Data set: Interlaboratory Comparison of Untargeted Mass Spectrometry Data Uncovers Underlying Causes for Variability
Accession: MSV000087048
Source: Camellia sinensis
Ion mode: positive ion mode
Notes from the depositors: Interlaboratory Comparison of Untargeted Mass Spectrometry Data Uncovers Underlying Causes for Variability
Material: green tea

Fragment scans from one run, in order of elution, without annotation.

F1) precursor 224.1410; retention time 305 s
peak_mz | Abundance
60.0803 | 3.11
79.0545 | 6.72
91.0547 | 2.55
93.0707 | 33.07
94.0753 | 3.54
97.9689 | 4.13
99.9710 | 2.76
101.9504 | 19.76
119.0513 | 2.45
121.0660 | 26.30
122.0714 | 2.79
141.9590 | 2.40
165.0556 | 100.00
166.0598 | 7.67
182.9604 | 2.21

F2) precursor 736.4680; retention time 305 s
peak_mz | Abundance
124.0391 | 53.23
175.1048 | 44.91
184.0739 | 100.00
343.6908 | 35.00
361.0803 | 35.52
367.2140 | 56.43
383.6875 | 31.88
389.2437 | 29.79
399.2363 | 53.28
435.3215 | 78.37
510.1654 | 29.25
557.3395 | 42.85
570.3170 | 31.88
575.2943 | 34.38
587.2905 | 39.18
676.4373 | 43.88
721.3610 | 34.49
734.4251 | 39.18

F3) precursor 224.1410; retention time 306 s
peak_mz | Abundance
58.0640 | 5.02
79.0552 | 5.87
91.0536 | 4.05
93.0705 | 30.45
94.0753 | 2.17
97.9696 | 5.54
101.9502 | 27.79
119.0500 | 3.74
120.0516 | 3.07
121.0656 | 32.80
137.9665 | 2.33
138.9725 | 3.36
141.9617 | 3.69
142.9750 | 2.02
165.0553 | 100.00
166.0579 | 9.18

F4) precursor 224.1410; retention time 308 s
peak_mz | Abundance
58.0628 | 3.64
60.0812 | 3.72
79.0550 | 6.58
91.0534 | 2.16
93.0708 | 28.49
94.0731 | 3.54
97.9708 | 4.55
101.9501 | 26.85
119.0528 | 3.10
120.0544 | 2.53
121.0648 | 29.12
122.0698 | 2.52
137.9632 | 3.98
141.9611 | 3.09
142.9758 | 2.26
165.0545 | 100.00
166.0571 | 12.65
183.9611 | 2.07

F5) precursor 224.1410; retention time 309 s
peak_mz | Abundance
60.0816 | 2.52
77.0375 | 2.17
79.0541 | 9.85
93.0701 | 28.75
94.0733 | 3.61
97.9694 | 4.42
101.9508 | 21.87
119.0511 | 4.33
121.0657 | 35.77
122.0684 | 2.54
137.9630 | 3.15
141.9611 | 2.13
142.9770 | 2.86
165.0554 | 100.00
166.0597 | 10.01
182.9601 | 3.11

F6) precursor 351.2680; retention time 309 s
peak_mz | Abundance
83.0897 | 10.49
103.0751 | 12.73
135.1204 | 28.03
145.1019 | 10.25
147.1184 | 23.78
149.1360 | 17.20
158.1092 | 10.82
159.1139 | 10.73
161.1340 | 19.02
172.1212 | 8.97
175.1494 | 9.74
185.1328 | 9.29
189.0928 | 10.41
191.1480 | 8.57
213.1641 | 13.21
241.1963 | 32.71
259.2068 | 100.00
260.2049 | 14.49

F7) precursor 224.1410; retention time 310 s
peak_mz | Abundance
60.0801 | 3.44
79.0545 | 5.51
91.0535 | 3.67
93.0703 | 29.37
94.0731 | 2.97
97.9683 | 4.65
101.9504 | 19.98
119.0487 | 3.67
119.0599 | 3.32
121.0651 | 27.74
122.0682 | 3.35
141.9597 | 2.47
165.0556 | 100.00
166.0591 | 9.91
169.1187 | 3.36
182.9612 | 2.50
186.1285 | 2.89
187.1315 | 20.09

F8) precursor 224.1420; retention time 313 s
peak_mz | Abundance
58.0656 | 4.30
79.0535 | 12.47
91.0564 | 2.84
93.0705 | 34.81
95.0846 | 2.40
97.9692 | 5.03
99.9686 | 3.15
101.9497 | 19.67
119.0499 | 3.72
121.0659 | 30.71
141.9595 | 5.14
165.0550 | 100.00
166.0578 | 12.73
169.1203 | 3.78
182.1266 | 4.42
182.9627 | 3.68
186.1322 | 4.41
187.1304 | 56.76

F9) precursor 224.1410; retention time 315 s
peak_mz | Abundance
58.0650 | 4.37
60.0808 | 2.88
79.0543 | 9.89
91.0580 | 2.85
93.0704 | 32.30
94.0741 | 2.46
97.9694 | 4.39
101.9504 | 19.06
119.0480 | 5.14
121.0655 | 23.64
122.0656 | 3.16
137.9643 | 3.05
165.0555 | 100.00
166.0584 | 9.37
167.0644 | 2.41
187.1301 | 7.22

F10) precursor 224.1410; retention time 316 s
peak_mz | Abundance
58.0641 | 4.12
60.0819 | 2.76
79.0546 | 7.21
91.0515 | 3.12
93.0705 | 32.53
94.0753 | 2.30
95.0889 | 2.45
97.9728 | 3.78
101.9513 | 21.63
119.0495 | 3.74
121.0664 | 31.00
122.0703 | 2.49
137.9726 | 2.22
141.9330 | 2.39
165.0553 | 100.00
166.0587 | 11.03
187.1312 | 8.81
220.8014 | 2.21

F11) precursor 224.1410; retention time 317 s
peak_mz | Abundance
58.0645 | 6.35
79.0540 | 7.23
91.0545 | 2.42
93.0705 | 35.47
97.9706 | 5.18
99.9704 | 2.46
101.9511 | 18.57
109.1011 | 2.61
121.0656 | 33.57
122.0739 | 2.05
137.9663 | 2.49
141.9372 | 2.63
141.9607 | 2.65
142.9763 | 5.04
165.0550 | 100.00
166.0587 | 12.43
175.1500 | 2.46
187.1326 | 3.13

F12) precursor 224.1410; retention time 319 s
peak_mz | Abundance
60.0827 | 3.40
79.0543 | 7.36
93.0706 | 33.55
101.9511 | 22.49
119.0498 | 3.31
121.0654 | 27.71
122.0705 | 4.01
142.9768 | 4.70
165.0564 | 100.00
166.0600 | 8.76
175.1499 | 3.08
182.9598 | 3.93
187.1323 | 2.54

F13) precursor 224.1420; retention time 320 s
peak_mz | Abundance
58.0666 | 2.20
60.0809 | 3.70
79.0551 | 7.14
81.0706 | 2.15
93.0706 | 37.79
95.0867 | 3.03
97.9691 | 2.49
101.9507 | 25.98
109.1021 | 2.19
119.0474 | 4.55
121.0648 | 27.10
122.0690 | 3.65
138.9699 | 3.15
141.9600 | 2.70
142.9747 | 3.58
165.0558 | 100.00
166.0590 | 13.33
167.0667 | 2.49

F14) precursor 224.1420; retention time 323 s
peak_mz | Abundance
79.0536 | 9.51
83.0869 | 3.23
91.0525 | 3.33
93.0706 | 31.00
95.0855 | 4.36
97.9679 | 5.31
99.9691 | 3.11
101.9505 | 26.22
119.0500 | 6.44
121.0658 | 28.23
141.9338 | 2.47
141.9588 | 3.63
142.9781 | 2.47
165.0553 | 100.00
166.0563 | 6.94
175.1482 | 4.96
182.9661 | 2.41
207.0324 | 7.91

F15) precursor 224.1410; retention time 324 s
peak_mz | Abundance
58.0648 | 3.45
79.0567 | 6.77
93.0700 | 33.46
94.0718 | 2.03
97.1023 | 2.75
97.9706 | 3.58
101.9503 | 17.97
109.1021 | 2.68
119.0509 | 5.66
121.0657 | 32.41
122.0717 | 2.08
141.9574 | 2.03
142.9770 | 3.50
165.0555 | 100.00
166.0601 | 5.78
207.0323 | 17.39
208.0317 | 7.74
209.0303 | 2.39

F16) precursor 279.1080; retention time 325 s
peak_mz | Abundance
95.0918 | 5.26
109.0999 | 4.60
119.0480 | 9.14
121.1021 | 8.98
153.9116 | 6.54
156.8912 | 10.81
159.1192 | 6.93
201.0449 | 100.00
211.8428 | 5.76
237.9867 | 4.93
261.1710 | 5.87

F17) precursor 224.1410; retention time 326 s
peak_mz | Abundance
60.0822 | 3.55
79.0546 | 8.15
91.0555 | 4.08
93.0703 | 28.47
97.9689 | 2.71
101.9508 | 25.13
121.0649 | 36.43
122.0671 | 2.83
125.0706 | 2.25
141.9351 | 2.30
141.9591 | 2.87
142.9823 | 2.01
147.0074 | 2.58
165.0551 | 100.00
166.0595 | 11.14
207.0367 | 2.46

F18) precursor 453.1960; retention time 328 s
peak_mz | Abundance
111.0448 | 4.90
149.0236 | 4.68
155.0709 | 100.00
156.0741 | 7.70
193.0499 | 41.23
194.0534 | 5.32
237.0760 | 49.47
238.0798 | 7.04
281.1022 | 20.01
282.1051 | 3.00
347.1123 | 5.02
365.1238 | 16.17
366.1265 | 3.04
409.1493 | 75.53
410.1522 | 17.27
411.1554 | 2.79

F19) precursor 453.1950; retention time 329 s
peak_mz | Abundance
111.0447 | 4.49
149.0226 | 5.91
155.0709 | 100.00
156.0747 | 9.02
193.0508 | 43.35
194.0533 | 5.40
237.0761 | 44.68
238.0788 | 5.90
281.1013 | 27.32
301.1479 | 2.68
347.1116 | 3.65
365.1240 | 17.07
367.1769 | 3.01
391.1358 | 3.25
409.1492 | 83.11
410.1538 | 18.60
411.1511 | 2.90
413.2717 | 6.21

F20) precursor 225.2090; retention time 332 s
peak_mz | Abundance
61.0397 | 5.14
83.0860 | 13.74
93.0705 | 5.24
100.1128 | 100.00
101.1157 | 8.18
101.9510 | 5.88
121.0649 | 4.88
143.1184 | 33.60
144.1219 | 2.80
165.0559 | 15.05

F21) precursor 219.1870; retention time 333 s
peak_mz | Abundance
91.0563 | 10.35
92.0515 | 8.69
119.0496 | 14.24
121.0626 | 4.07
133.0985 | 4.95
135.0447 | 5.55
135.1198 | 4.58
136.9314 | 20.77
161.1358 | 6.41
163.0342 | 11.30
163.0470 | 5.30
163.0783 | 4.46
165.0532 | 5.88
178.1248 | 38.45
203.1434 | 100.00
204.1495 | 10.38
206.1008 | 6.55
207.0356 | 3.97

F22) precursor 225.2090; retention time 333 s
peak_mz | Abundance
61.0405 | 2.66
83.0855 | 11.59
93.0701 | 7.75
100.1128 | 100.00
101.1163 | 7.30
101.9499 | 8.19
121.0665 | 5.38
143.1177 | 28.49
144.1206 | 2.53
165.0556 | 18.41
166.0574 | 2.56

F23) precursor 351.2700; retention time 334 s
peak_mz | Abundance
81.0703 | 6.52
107.0856 | 7.36
119.0867 | 7.06
121.1013 | 10.83
133.1018 | 10.49
135.1169 | 12.50
147.1183 | 23.36
148.1201 | 6.23
149.1328 | 14.82
159.1181 | 7.67
161.1338 | 24.60
175.1483 | 9.09
185.1313 | 6.29
199.1483 | 6.90
241.1952 | 30.93
259.2054 | 100.00
260.2091 | 19.95
261.2171 | 11.20

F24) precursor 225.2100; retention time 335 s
peak_mz | Abundance
61.0404 | 2.66
79.0543 | 7.14
83.0866 | 11.19
91.0521 | 4.39
93.0704 | 28.62
94.0728 | 3.03
100.1129 | 86.66
101.1153 | 9.30
101.9509 | 23.88
120.0586 | 2.73
121.0653 | 24.01
122.0681 | 2.76
142.9779 | 4.96
143.1195 | 30.61
144.1250 | 3.45
165.0556 | 100.00
166.0587 | 13.78
195.0762 | 2.45

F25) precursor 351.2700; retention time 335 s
peak_mz | Abundance
119.0858 | 8.20
121.1024 | 9.22
133.1018 | 12.10
135.1174 | 13.76
145.1012 | 5.69
147.1174 | 22.67
149.1329 | 8.11
159.1181 | 8.15
161.1335 | 25.12
163.1471 | 5.49
173.1320 | 5.43
175.1480 | 9.00
185.1324 | 6.82
231.2112 | 10.02
241.1951 | 26.54
259.2053 | 100.00
260.2091 | 17.74
277.2159 | 5.11

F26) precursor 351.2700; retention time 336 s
peak_mz | Abundance
95.0863 | 7.89
119.0871 | 11.63
121.1005 | 11.07
133.1012 | 15.55
135.1192 | 11.55
145.0993 | 7.78
147.1188 | 29.35
149.1348 | 12.70
161.1343 | 24.19
163.1499 | 8.70
173.1328 | 10.42
175.1485 | 9.09
199.1474 | 11.61
213.1625 | 7.19
231.2119 | 8.58
241.1936 | 30.54
259.2052 | 100.00
260.2087 | 20.46

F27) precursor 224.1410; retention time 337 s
peak_mz | Abundance
77.0368 | 2.26
79.0550 | 8.62
83.0857 | 5.10
91.0573 | 2.26
93.0703 | 26.55
94.0737 | 3.04
99.9687 | 2.38
100.1132 | 30.87
101.9502 | 20.24
119.0513 | 4.10
121.0663 | 28.23
122.0704 | 4.09
138.9736 | 2.09
141.9566 | 2.12
142.9779 | 2.62
143.1178 | 10.60
165.0551 | 100.00
166.0593 | 9.82

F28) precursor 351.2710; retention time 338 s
peak_mz | Abundance
119.0857 | 8.47
121.1019 | 12.77
133.1017 | 13.51
135.1168 | 12.48
145.1017 | 8.22
147.1170 | 23.67
149.1333 | 12.96
159.1170 | 9.81
161.1335 | 24.27
171.1180 | 7.66
173.1334 | 7.28
175.1492 | 11.86
185.1328 | 8.91
231.2089 | 8.01
241.1955 | 30.96
242.1985 | 7.91
259.2058 | 100.00
260.2104 | 21.86

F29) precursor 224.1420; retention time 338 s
peak_mz | Abundance
58.0658 | 3.18
79.0542 | 9.36
83.0865 | 5.36
93.0704 | 41.59
94.0730 | 3.97
97.9694 | 3.84
100.1134 | 21.10
101.9507 | 19.70
119.0510 | 5.57
121.0662 | 30.04
137.9659 | 2.26
141.9384 | 2.09
142.9782 | 2.72
143.1196 | 10.20
165.0559 | 100.00
166.0587 | 8.89
182.9656 | 2.74
207.0307 | 2.25

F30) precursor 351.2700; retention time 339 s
peak_mz | Abundance
107.0878 | 6.41
119.0860 | 8.41
121.1025 | 6.40
133.1012 | 13.12
135.1188 | 14.69
145.1033 | 7.71
147.1173 | 15.97
149.1336 | 13.26
159.1183 | 8.82
161.1337 | 23.08
173.1331 | 6.81
175.1461 | 9.96
185.1330 | 8.89
199.1491 | 7.16
231.2102 | 8.87
241.1965 | 33.91
259.2052 | 100.00
260.2072 | 19.18

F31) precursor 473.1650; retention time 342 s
peak_mz | Abundance
149.0233 | 8.65
193.0509 | 2.55
297.0359 | 2.42
341.0636 | 21.79
342.0732 | 2.80
385.0913 | 32.94
386.0927 | 7.64
387.0955 | 2.60
427.3541 | 3.18
429.1180 | 100.00
430.1226 | 20.84
431.1219 | 4.32
455.3525 | 3.54

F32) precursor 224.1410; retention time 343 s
peak_mz | Abundance
58.0650 | 2.98
60.0797 | 2.92
79.0547 | 9.48
91.0538 | 3.33
93.0700 | 27.13
94.0763 | 2.27
97.9703 | 2.57
100.1144 | 9.98
101.9502 | 26.19
119.0484 | 3.97
121.0657 | 26.13
122.0667 | 4.33
137.9667 | 2.56
142.9767 | 3.15
143.1205 | 4.86
165.0559 | 100.00
166.0580 | 14.95

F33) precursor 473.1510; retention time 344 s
peak_mz | Abundance
121.0733 | 5.67
121.1027 | 9.74
133.1016 | 4.89
139.0377 | 7.85
179.1477 | 6.19
225.1824 | 5.57
259.1637 | 5.88
321.0529 | 4.53
351.1409 | 9.27
385.0847 | 10.25
385.1050 | 6.77
386.0964 | 6.35
429.1187 | 40.21
430.1366 | 6.13
446.3635 | 6.86
455.3130 | 7.06
455.3419 | 10.69
473.1442 | 100.00

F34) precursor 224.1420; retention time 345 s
peak_mz | Abundance
79.0541 | 11.56
93.0703 | 39.83
94.0752 | 3.11
100.1130 | 15.70
101.9522 | 18.52
121.0651 | 36.32
137.9638 | 2.23
141.9314 | 2.16
142.9729 | 3.22
143.1166 | 3.80
145.1001 | 2.63
165.0555 | 100.00
166.0592 | 6.84
182.9630 | 4.05
183.0874 | 2.26

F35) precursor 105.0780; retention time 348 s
peak_mz | Abundance
77.0341 | 8.82
77.0413 | 44.66
79.0544 | 100.00
80.0561 | 5.96
103.0541 | 32.00

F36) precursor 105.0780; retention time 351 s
peak_mz | Abundance
62.0628 | 30.68
65.0252 | 56.66
66.0353 | 100.00
67.0296 | 52.07
77.0387 | 60.42
79.0544 | 87.49
92.0561 | 45.66

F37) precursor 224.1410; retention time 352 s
peak_mz | Abundance
58.0651 | 3.64
60.0809 | 2.05
79.0550 | 8.97
91.0563 | 3.11
93.0703 | 28.31
100.1139 | 6.82
101.9512 | 23.66
119.0493 | 2.43
121.0660 | 30.05
142.9769 | 2.81
142.9937 | 2.63
143.1194 | 2.88
165.0555 | 100.00
166.0616 | 7.77

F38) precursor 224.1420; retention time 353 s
peak_mz | Abundance
58.0644 | 7.17
60.0801 | 5.02
79.0539 | 8.18
91.0536 | 3.13
93.0703 | 38.93
99.9705 | 2.25
100.1122 | 7.47
101.9510 | 21.86
119.0512 | 4.59
121.0655 | 28.09
137.9583 | 2.63
141.9375 | 4.49
143.1204 | 3.52
165.0553 | 100.00
166.0489 | 2.39
166.0583 | 7.59
182.9626 | 2.16

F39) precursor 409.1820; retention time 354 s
peak_mz | Abundance
67.0525 | 72.83
112.0726 | 75.02
125.0974 | 94.91
133.0956 | 87.55
151.0720 | 55.48
155.9817 | 51.84
159.1135 | 55.56
179.1144 | 52.78
184.0745 | 69.46
189.1276 | 57.40
199.1397 | 70.40
275.0611 | 60.18
281.2344 | 100.00
287.0931 | 61.12
300.3564 | 54.62
363.1335 | 59.01
369.1461 | 76.47
371.1617 | 64.84

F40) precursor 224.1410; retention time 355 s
peak_mz | Abundance
58.0658 | 2.74
60.0808 | 3.04
79.0551 | 8.62
83.0835 | 2.14
91.0525 | 3.16
93.0695 | 29.29
94.0754 | 2.43
99.9682 | 2.12
100.1118 | 7.38
101.9509 | 19.35
119.0496 | 6.71
121.0661 | 31.70
122.0702 | 3.07
136.0537 | 2.69
143.1201 | 2.19
147.0470 | 3.32
165.0551 | 100.00
166.0585 | 7.23

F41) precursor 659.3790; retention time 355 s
peak_mz | Abundance
207.1002 | 43.24
208.1032 | 4.68
239.1250 | 15.77
253.1414 | 5.96
269.1356 | 21.40
283.1526 | 100.00
284.1525 | 12.19
291.0376 | 6.09
315.1765 | 8.47
345.1884 | 7.93
359.2059 | 29.71
360.2040 | 6.24
377.0356 | 5.19
419.3387 | 7.12
597.3053 | 4.87
597.3259 | 12.46
598.3266 | 6.15
627.3300 | 5.68

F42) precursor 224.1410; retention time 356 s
peak_mz | Abundance
58.0649 | 3.68
79.0554 | 6.76
93.0706 | 29.74
99.9686 | 2.16
100.1120 | 4.84
101.9500 | 19.86
119.0499 | 5.57
121.0666 | 29.27
137.9630 | 3.98
138.9728 | 2.22
141.9352 | 2.17
142.9754 | 2.92
165.0556 | 100.00
166.0591 | 12.17

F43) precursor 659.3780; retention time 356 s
peak_mz | Abundance
131.0482 | 6.44
184.0700 | 14.96
207.0973 | 46.01
270.1367 | 6.44
283.1528 | 100.00
284.1487 | 20.36
284.1654 | 6.95
285.1581 | 10.17
301.0252 | 11.03
315.1711 | 7.21
315.1850 | 10.47
345.1861 | 10.03
359.2007 | 15.25
435.3167 | 7.84
517.3541 | 7.84
537.1295 | 20.00
640.4140 | 7.04
641.4378 | 12.82

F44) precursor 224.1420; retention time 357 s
peak_mz | Abundance
58.0652 | 3.73
60.0807 | 3.64
77.0378 | 2.02
79.0544 | 11.63
91.0534 | 2.38
93.0705 | 27.36
94.0738 | 3.96
97.9687 | 2.80
100.1112 | 11.20
101.9512 | 20.28
119.0500 | 7.97
121.0654 | 36.77
122.0684 | 3.06
142.9773 | 2.03
165.0549 | 100.00
166.0590 | 11.30

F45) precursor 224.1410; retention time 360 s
peak_mz | Abundance
58.0653 | 3.56
60.0807 | 2.59
79.0547 | 7.62
91.0531 | 2.75
93.0700 | 34.77
94.0722 | 2.49
98.9578 | 2.42
100.1126 | 9.02
101.9503 | 20.28
119.0501 | 3.93
121.0653 | 25.68
122.0654 | 2.88
137.9697 | 3.22
142.9788 | 2.75
165.0559 | 100.00
166.0582 | 10.58

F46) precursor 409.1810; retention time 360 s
peak_mz | Abundance
95.0874 | 44.14
107.0887 | 48.05
109.0967 | 72.57
161.1064 | 44.14
179.1372 | 59.80
189.1674 | 100.00
231.0983 | 50.00
237.1641 | 59.80
239.0867 | 55.90
277.1099 | 50.00
283.9366 | 74.53
289.1037 | 63.75
328.1558 | 89.22
329.1365 | 67.65
353.1653 | 47.07
362.1386 | 61.79
367.1853 | 52.96
387.1436 | 50.98

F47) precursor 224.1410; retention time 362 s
peak_mz | Abundance
58.0656 | 3.65
79.0544 | 8.90
93.0704 | 38.23
94.0738 | 3.64
99.9715 | 2.21
100.1121 | 6.10
101.9506 | 19.67
119.0493 | 2.94
121.0645 | 30.48
137.9640 | 3.15
141.9360 | 2.05
142.9739 | 2.27
143.1185 | 3.75
165.0551 | 100.00
166.0588 | 9.80

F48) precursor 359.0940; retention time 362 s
peak_mz | Abundance
89.0569 | 12.20
109.0663 | 19.75
131.0868 | 25.06
162.0552 | 13.75
183.0804 | 19.07
203.1006 | 13.75
263.1976 | 13.98
300.0531 | 14.42
313.0683 | 11.76
315.0624 | 15.08
317.1891 | 18.64
328.0104 | 11.76
328.0624 | 58.32
329.0603 | 12.65
329.1054 | 11.76
344.0527 | 100.00
344.0696 | 26.18
345.0639 | 25.06

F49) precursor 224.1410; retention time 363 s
peak_mz | Abundance
58.0650 | 2.52
60.0809 | 3.71
79.0540 | 3.93
93.0702 | 32.92
99.9715 | 2.57
100.1130 | 7.24
101.9504 | 20.65
119.0492 | 2.39
121.0651 | 23.27
165.0553 | 100.00
166.0586 | 13.05

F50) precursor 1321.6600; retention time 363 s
peak_mz | Abundance
131.0515 | 59.81
163.0596 | 32.91
201.1294 | 32.91
279.1039 | 29.98
309.1158 | 25.83
323.1003 | 27.39
339.0948 | 88.67
401.3185 | 31.93
407.3357 | 41.16
419.3291 | 65.23
437.3448 | 53.52
537.3707 | 80.18
538.3639 | 23.71
555.3837 | 100.00
556.3939 | 38.26
627.4092 | 42.82
731.4131 | 36.74
732.4182 | 28.86

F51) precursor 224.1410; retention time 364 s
peak_mz | Abundance
58.0649 | 4.46
79.0538 | 5.82
91.0540 | 4.16
93.0702 | 40.15
94.0726 | 4.44
99.9661 | 2.42
100.1139 | 11.03
101.9510 | 23.13
119.0493 | 4.57
121.0651 | 22.26
122.0694 | 2.67
137.9666 | 2.59
138.9722 | 2.94
141.9321 | 3.16
142.9769 | 2.75
147.0537 | 2.90
165.0555 | 100.00
166.0592 | 12.60

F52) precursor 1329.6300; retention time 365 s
peak_mz | Abundance
163.0601 | 9.49
279.1016 | 12.61
297.1766 | 11.69
387.3100 | 12.26
417.3090 | 35.41
435.3264 | 19.90
535.3772 | 31.07
536.3770 | 19.90
553.3928 | 25.93
625.1573 | 100.00
636.4492 | 14.35
701.4257 | 11.11
727.4036 | 27.20
727.4349 | 17.75
728.4194 | 22.33
729.4109 | 9.71
1039.9911 | 9.37
1243.6844 | 9.84

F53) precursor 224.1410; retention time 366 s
peak_mz | Abundance
58.0653 | 5.98
79.0536 | 8.48
91.0556 | 3.18
93.0698 | 31.65
94.0765 | 3.80
100.1124 | 10.96
101.9495 | 16.28
119.0481 | 5.48
120.0563 | 2.06
121.0656 | 31.50
122.0703 | 4.24
137.9640 | 2.21
141.9361 | 2.47
142.9736 | 2.64
165.0553 | 100.00
166.0573 | 13.96
182.9627 | 2.96

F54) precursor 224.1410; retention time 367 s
peak_mz | Abundance
79.0542 | 12.77
91.0548 | 3.45
93.0698 | 39.22
94.0759 | 2.36
100.1123 | 5.34
101.9512 | 25.62
119.0548 | 7.93
121.0647 | 26.72
122.0689 | 2.14
142.9795 | 3.99
143.1216 | 2.35
165.0549 | 100.00
166.0598 | 7.03
169.0993 | 2.72

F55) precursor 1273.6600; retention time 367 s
peak_mz | Abundance
163.0592 | 59.28
295.1023 | 18.19
309.0798 | 40.89
339.0916 | 76.76
423.3310 | 16.54
435.3253 | 66.26
436.3307 | 19.06
453.3383 | 62.11
471.3462 | 25.12
535.3671 | 21.91
535.3893 | 31.64
536.3775 | 30.64
553.3875 | 100.00
554.3900 | 53.96
571.4008 | 65.53
572.4006 | 21.59
729.4145 | 18.59
747.4388 | 24.89

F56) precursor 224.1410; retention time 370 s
peak_mz | Abundance
79.0555 | 9.46
91.0534 | 3.15
93.0704 | 30.13
99.9689 | 2.92
100.1114 | 5.30
101.9508 | 18.21
119.0488 | 4.87
121.0657 | 26.31
122.0708 | 2.01
137.9641 | 2.06
142.9752 | 2.32
165.0554 | 100.00
166.0603 | 6.19
182.9641 | 2.41

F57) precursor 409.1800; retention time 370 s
peak_mz | Abundance
93.0755 | 80.23
97.1024 | 57.41
109.1039 | 53.40
147.1214 | 92.05
185.0707 | 54.44
185.1344 | 56.45
209.1064 | 51.51
225.1550 | 63.36
227.1417 | 53.47
257.0439 | 67.34
275.1785 | 69.31
301.1354 | 100.00
305.1859 | 87.10
313.0947 | 70.31
316.7430 | 58.42
326.1247 | 85.17
345.1574 | 60.39
399.8005 | 56.45

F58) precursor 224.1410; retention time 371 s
peak_mz | Abundance
58.0655 | 4.83
79.0538 | 7.61
93.0703 | 27.78
99.9694 | 2.90
100.1143 | 6.52
101.9508 | 22.35
119.0500 | 5.99
121.0656 | 24.97
122.0674 | 2.74
142.9757 | 2.65
165.0557 | 100.00
166.0600 | 8.90
182.9635 | 3.59

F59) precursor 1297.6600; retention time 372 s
peak_mz | Abundance
159.0341 | 100.00
211.1624 | 79.12
435.3210 | 56.52
549.3647 | 51.32
616.2558 | 48.71
625.1686 | 66.07
635.7986 | 80.04
658.4536 | 56.52
729.3805 | 53.06
874.4097 | 46.97
886.4752 | 67.85
984.3301 | 75.69
985.4269 | 51.32
1045.5293 | 80.04
1169.4062 | 49.57
1170.8134 | 55.66
1282.5403 | 81.75
1294.4526 | 46.97

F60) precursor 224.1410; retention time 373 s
peak_mz | Abundance
60.0793 | 3.31
77.0405 | 2.14
79.0552 | 9.72
91.0552 | 2.60
93.0701 | 34.76
99.9696 | 2.09
100.1131 | 6.12
101.9499 | 21.61
119.0513 | 7.17
121.0663 | 34.43
122.0663 | 3.34
137.9655 | 2.85
142.9755 | 3.52
143.1213 | 4.58
165.0554 | 100.00
166.0568 | 11.33
